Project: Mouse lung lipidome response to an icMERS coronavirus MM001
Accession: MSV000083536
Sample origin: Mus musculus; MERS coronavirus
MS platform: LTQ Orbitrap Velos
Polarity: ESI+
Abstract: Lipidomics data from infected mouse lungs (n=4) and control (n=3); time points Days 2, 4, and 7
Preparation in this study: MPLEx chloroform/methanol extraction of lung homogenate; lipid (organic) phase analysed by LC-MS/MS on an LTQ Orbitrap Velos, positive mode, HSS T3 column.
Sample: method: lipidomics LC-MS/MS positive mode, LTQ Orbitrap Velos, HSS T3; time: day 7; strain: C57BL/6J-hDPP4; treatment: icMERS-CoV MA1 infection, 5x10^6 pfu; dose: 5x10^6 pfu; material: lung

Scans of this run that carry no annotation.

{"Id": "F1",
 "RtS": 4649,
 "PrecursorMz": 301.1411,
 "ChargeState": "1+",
 "peaks": [[126.917, 6], [145.152, 3], [147.825, 3], [171.038, 7], [193.248, 6], [223.173, 5], [237.768, 5], [241.277, 27], [245.160, 21], [255.143, 22], [256.232, 3], [259.199, 12], [265.235, 6], [283.293, 100], [284.258, 26]]}

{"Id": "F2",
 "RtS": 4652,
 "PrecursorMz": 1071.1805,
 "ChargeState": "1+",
 "peaks": [[371.140, 5], [662.546, 5], [762.964, 5], [873.022, 8], [958.308, 12], [973.265, 11], [996.796, 5], [1009.428, 8], [1010.133, 8], [1010.921, 6], [1011.885, 6], [1013.738, 12], [1026.319, 6], [1027.091, 6], [1036.191, 11], [1041.457, 8], [1053.100, 62], [1054.234, 100]]}

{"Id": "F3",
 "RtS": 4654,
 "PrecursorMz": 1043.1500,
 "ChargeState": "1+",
 "peaks": [[484.282, 6], [577.599, 5], [689.721, 4], [744.709, 5], [830.882, 6], [945.312, 8], [956.167, 6], [964.673, 7], [983.086, 6], [983.987, 5], [985.248, 5], [988.917, 5], [999.218, 8], [1007.104, 5], [1008.276, 7], [1025.104, 58], [1026.215, 100], [1037.840, 7]]}

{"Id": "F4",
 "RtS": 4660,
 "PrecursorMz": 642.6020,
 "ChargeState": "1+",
 "peaks": [[90.095, 4], [143.106, 5], [169.089, 5], [171.064, 5], [226.095, 5], [255.231, 9], [259.101, 6], [283.259, 7], [363.252, 5], [434.400, 6], [473.668, 7], [525.579, 11], [590.642, 6], [642.596, 100]]}

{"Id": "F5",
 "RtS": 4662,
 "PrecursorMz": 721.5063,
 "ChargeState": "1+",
 "peaks": [[95.085, 2], [109.102, 2], [184.073, 100], [185.077, 9], [286.311, 4], [342.375, 2], [352.232, 3], [469.197, 4], [562.625, 2], [576.645, 4], [595.339, 2]]}

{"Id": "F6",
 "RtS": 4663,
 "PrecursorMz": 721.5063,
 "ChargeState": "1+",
 "peaks": [[184.125, 39], [533.626, 10], [566.817, 38], [567.746, 13], [576.895, 9], [577.901, 9], [580.833, 12], [595.552, 18], [623.791, 14], [661.652, 38], [663.695, 19], [664.896, 17], [665.803, 14], [685.886, 10], [686.770, 16], [702.868, 21], [703.727, 100], [704.798, 40]]}

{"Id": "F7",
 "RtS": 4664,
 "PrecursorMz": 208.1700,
 "peaks": [[148.113, 1], [166.086, 1], [166.123, 1], [190.159, 1], [208.170, 100]]}

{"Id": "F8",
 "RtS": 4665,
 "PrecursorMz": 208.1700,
 "peaks": [[110.134, 8], [116.110, 11], [123.079, 15], [138.134, 5], [149.147, 16], [150.192, 54], [152.134, 18], [153.017, 5], [163.108, 10], [164.197, 4], [167.064, 24], [176.098, 9], [180.196, 36], [190.132, 100], [191.216, 82]]}

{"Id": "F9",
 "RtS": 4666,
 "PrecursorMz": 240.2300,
 "peaks": [[123.152, 12], [124.138, 2], [153.021, 2], [164.104, 10], [166.135, 5], [168.127, 3], [170.128, 2], [180.175, 100], [181.064, 35], [182.102, 38], [183.216, 8], [184.155, 3], [198.251, 11], [204.153, 7], [205.099, 3], [207.155, 4], [222.245, 47], [223.158, 39]]}

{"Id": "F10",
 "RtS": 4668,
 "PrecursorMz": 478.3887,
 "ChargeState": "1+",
 "peaks": [[198.034, 5], [237.252, 5], [337.419, 16], [341.423, 8], [357.360, 5], [385.336, 6], [390.771, 7], [402.438, 5], [418.155, 15], [419.480, 20], [420.422, 16], [421.353, 21], [422.409, 6], [433.284, 7], [443.425, 9], [460.417, 100], [461.360, 37], [462.305, 7]]}

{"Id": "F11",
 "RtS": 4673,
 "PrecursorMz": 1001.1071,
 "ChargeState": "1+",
 "peaks": [[650.617, 6], [679.482, 5], [703.907, 10], [803.504, 5], [852.753, 6], [865.009, 6], [938.954, 5], [940.891, 20], [941.803, 6], [942.986, 12], [955.158, 5], [957.068, 5], [965.186, 9], [966.133, 9], [982.963, 79], [984.107, 100], [991.215, 5], [992.379, 7]]}

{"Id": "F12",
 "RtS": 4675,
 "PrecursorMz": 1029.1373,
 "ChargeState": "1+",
 "peaks": [[524.759, 3], [689.907, 4], [730.014, 4], [781.746, 4], [856.971, 4], [910.368, 3], [911.120, 4], [925.830, 3], [942.419, 3], [945.056, 3], [969.169, 4], [970.875, 7], [972.026, 7], [986.073, 6], [993.806, 7], [1008.080, 3], [1011.138, 65], [1012.273, 100]]}

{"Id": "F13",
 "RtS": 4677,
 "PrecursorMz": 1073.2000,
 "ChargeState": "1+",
 "peaks": [[548.097, 8], [767.442, 12], [806.808, 8], [842.374, 10], [891.153, 31], [912.820, 7], [987.653, 7], [995.064, 11], [1010.241, 9], [1012.089, 10], [1013.277, 21], [1014.165, 23], [1014.986, 36], [1017.988, 8], [1037.193, 17], [1055.145, 92], [1056.285, 100], [1057.132, 20]]}

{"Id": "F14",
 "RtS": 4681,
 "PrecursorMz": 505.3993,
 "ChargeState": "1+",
 "peaks": [[137.116, 15], [173.179, 7], [291.266, 11], [295.222, 9], [349.296, 8], [355.806, 12], [364.444, 10], [393.350, 7], [419.431, 7], [436.679, 7], [445.456, 45], [447.435, 37], [457.408, 7], [469.571, 16], [486.722, 7], [487.546, 100], [488.431, 26], [496.890, 19]]}

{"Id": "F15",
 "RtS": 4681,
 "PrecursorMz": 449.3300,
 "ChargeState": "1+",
 "peaks": [[149.151, 9], [289.107, 42], [290.251, 100], [291.270, 95], [319.273, 7], [362.317, 6], [371.304, 9], [389.304, 29], [390.249, 9], [402.765, 8], [403.747, 9], [405.435, 7], [407.363, 16], [413.289, 10], [430.388, 7], [431.424, 57], [432.484, 30], [445.017, 6]]}

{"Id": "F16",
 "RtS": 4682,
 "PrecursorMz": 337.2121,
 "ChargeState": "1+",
 "peaks": [[179.150, 8], [195.245, 5], [217.262, 6], [223.285, 4], [249.303, 7], [259.281, 4], [277.274, 45], [279.231, 15], [280.293, 6], [281.238, 6], [291.319, 4], [293.271, 5], [295.366, 13], [301.242, 11], [302.329, 4], [309.288, 7], [319.312, 100], [320.308, 18]]}

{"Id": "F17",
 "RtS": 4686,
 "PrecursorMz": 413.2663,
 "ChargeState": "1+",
 "peaks": [[171.079, 9], [181.055, 5], [239.239, 5], [255.259, 21], [269.287, 16], [273.329, 5], [299.314, 6], [301.206, 91], [302.202, 18], [313.326, 13], [325.359, 9], [353.282, 29], [355.314, 14], [356.382, 8], [371.330, 10], [377.426, 15], [395.300, 100], [396.423, 21]]}

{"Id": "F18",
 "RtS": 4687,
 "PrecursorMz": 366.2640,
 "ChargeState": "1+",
 "peaks": [[180.152, 7], [218.888, 10], [220.264, 10], [240.254, 8], [241.143, 6], [260.290, 7], [263.272, 8], [263.910, 5], [291.305, 7], [306.358, 41], [307.294, 17], [309.240, 42], [311.270, 6], [338.092, 6], [339.373, 5], [340.177, 12], [346.328, 6], [348.354, 100]]}

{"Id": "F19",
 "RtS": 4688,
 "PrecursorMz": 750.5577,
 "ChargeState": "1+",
 "peaks": [[361.303, 24], [364.320, 60], [387.382, 18], [390.313, 100], [549.746, 9], [577.746, 26], [578.864, 11], [579.896, 9], [609.704, 20], [626.769, 19], [652.898, 15], [663.361, 16], [690.133, 12], [690.866, 8], [707.765, 10], [714.810, 7], [732.815, 62], [733.852, 19]]}

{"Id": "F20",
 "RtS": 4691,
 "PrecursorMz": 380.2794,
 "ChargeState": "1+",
 "peaks": [[292.313, 9], [302.337, 4], [305.270, 5], [307.276, 7], [320.365, 32], [321.235, 29], [322.306, 15], [323.260, 7], [334.665, 4], [336.341, 10], [337.372, 7], [338.282, 8], [344.286, 9], [345.296, 13], [362.343, 100], [363.279, 62], [364.323, 5], [371.971, 4]]}

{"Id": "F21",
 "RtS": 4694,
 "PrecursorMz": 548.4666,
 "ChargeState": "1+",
 "peaks": [[251.300, 4], [305.217, 5], [306.327, 5], [436.410, 6], [460.346, 5], [461.461, 7], [463.200, 4], [472.418, 5], [475.546, 10], [488.400, 14], [489.338, 14], [490.369, 22], [504.479, 6], [512.613, 7], [513.483, 9], [530.582, 100], [531.474, 64], [532.321, 7]]}

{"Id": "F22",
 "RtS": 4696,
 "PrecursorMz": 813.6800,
 "peaks": [[184.038, 100], [185.008, 4], [628.645, 2], [672.693, 2], [753.653, 3], [754.665, 3], [755.819, 3], [795.821, 33], [796.618, 3]]}

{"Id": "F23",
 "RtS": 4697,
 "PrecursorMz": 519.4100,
 "peaks": [[253.305, 6], [255.129, 5], [281.238, 6], [387.748, 4], [401.417, 4], [415.368, 4], [421.412, 6], [427.495, 4], [435.383, 5], [445.391, 8], [457.496, 5], [459.311, 24], [460.277, 6], [461.295, 26], [475.450, 7], [477.489, 4], [501.441, 100], [502.365, 17]]}

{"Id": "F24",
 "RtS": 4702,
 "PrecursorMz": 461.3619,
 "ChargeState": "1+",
 "peaks": [[99.093, 43], [113.148, 7], [141.111, 79], [149.016, 12], [155.168, 54], [255.198, 6], [289.180, 100], [303.126, 97], [307.202, 42], [321.161, 27], [387.402, 4], [401.339, 12], [403.331, 12], [405.291, 6], [420.306, 4], [443.446, 34], [444.335, 12], [453.026, 4]]}

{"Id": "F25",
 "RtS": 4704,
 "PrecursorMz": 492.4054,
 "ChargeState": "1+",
 "peaks": [[365.376, 5], [381.235, 5], [404.401, 11], [405.386, 7], [430.702, 5], [432.157, 28], [433.272, 10], [434.325, 20], [435.380, 10], [437.463, 5], [447.406, 49], [451.426, 6], [456.459, 15], [457.335, 9], [474.399, 100], [475.370, 80], [476.318, 6], [483.818, 9]]}

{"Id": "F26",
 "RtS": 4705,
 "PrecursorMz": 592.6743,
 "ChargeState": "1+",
 "peaks": [[591.663, 14], [592.263, 1], [592.353, 1], [592.394, 1], [592.438, 1], [592.486, 1], [592.675, 100], [592.831, 1], [592.875, 1], [592.918, 1], [592.961, 1], [593.006, 1]]}

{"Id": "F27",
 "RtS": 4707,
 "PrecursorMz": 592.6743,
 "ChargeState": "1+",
 "peaks": [[574.645, 100], [575.548, 95]]}

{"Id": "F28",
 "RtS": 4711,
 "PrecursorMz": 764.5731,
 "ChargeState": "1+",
 "peaks": [[184.176, 7], [465.416, 7], [467.568, 4], [491.660, 4], [493.535, 5], [508.516, 3], [521.484, 4], [623.676, 100], [640.812, 4], [704.675, 9], [705.654, 4], [706.639, 7], [720.268, 4], [721.578, 6], [728.853, 4], [746.142, 6], [746.823, 32], [747.795, 12]]}

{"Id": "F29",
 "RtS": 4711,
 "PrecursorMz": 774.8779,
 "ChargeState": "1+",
 "peaks": [[184.074, 1], [774.880, 100]]}

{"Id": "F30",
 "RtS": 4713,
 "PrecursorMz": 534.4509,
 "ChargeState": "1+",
 "peaks": [[91.029, 65], [103.059, 80], [106.857, 63], [121.073, 77], [161.907, 75], [167.904, 71], [304.376, 81], [322.700, 77], [340.115, 69], [415.864, 100], [458.064, 77], [475.522, 73], [492.250, 67], [513.089, 77]]}
